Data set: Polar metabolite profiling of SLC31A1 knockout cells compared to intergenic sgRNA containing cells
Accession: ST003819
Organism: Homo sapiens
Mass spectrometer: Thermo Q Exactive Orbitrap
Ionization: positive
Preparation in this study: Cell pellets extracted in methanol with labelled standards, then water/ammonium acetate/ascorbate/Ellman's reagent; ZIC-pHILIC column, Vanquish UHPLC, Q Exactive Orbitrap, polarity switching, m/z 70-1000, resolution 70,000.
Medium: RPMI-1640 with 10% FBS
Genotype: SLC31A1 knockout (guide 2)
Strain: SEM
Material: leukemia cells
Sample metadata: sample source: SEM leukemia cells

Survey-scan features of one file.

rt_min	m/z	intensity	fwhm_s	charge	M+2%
6.89	242.113	9.9e4	5	-	-
6.89	418.048	9.8e4	6	-	-
6.89	157.050	9.8e4	8	-	-
6.91	202.071	1.0e6	34	1	-
6.91	143.045	8.9e5	8	-	-
6.91	125.035	8.6e5	7	-	-
6.91	559.997	7.5e5	9	1	49
6.91	204.087	6.1e5	19	-	-
6.91	187.071	5.6e5	10	-	-
6.91	258.108	5.5e5	8	-	-
6.91	220.081	5.3e5	21	-	-
6.91	166.061	4.8e5	8	-	-
6.91	161.092	4.1e5	26	-	-
6.91	176.038	3.9e5	8	-	-
6.91	126.055	3.6e5	10	-	-
6.91	144.066	3.6e5	15	-	-
6.91	257.076	3.5e5	8	-	-
6.91	174.076	3.5e5	35	-	-
6.91	139.039	3.2e5	9	-	-
6.91	263.076	2.8e5	9	-	-
6.91	754.983	2.8e5	7	1	-
6.91	365.997	2.7e5	8	-	-
6.91	733.001	2.7e5	6	-	-
6.91	192.050	2.6e5	7	-	-
6.91	280.090	2.6e5	7	-	-
6.91	266.087	2.6e5	8	-	-
6.91	285.058	2.5e5	22	-	-
6.91	248.076	2.4e5	9	-	-
6.91	153.066	2.4e5	9	-	-
6.91	113.034	2.4e5	7	-	-
6.91	185.056	2.4e5	12	-	-
6.91	125.023	2.3e5	14	-	-
6.91	255.097	2.3e5	19	-	-
6.91	240.086	2.2e5	9	-	-
6.91	106.050	2.0e5	8	-	-
6.91	255.048	1.9e5	9	-	-
6.91	327.069	1.8e5	9	-	-
6.91	160.060	1.8e5	14	-	-
6.91	196.060	1.8e5	26	-	-
6.91	227.055	1.6e5	10	-	-
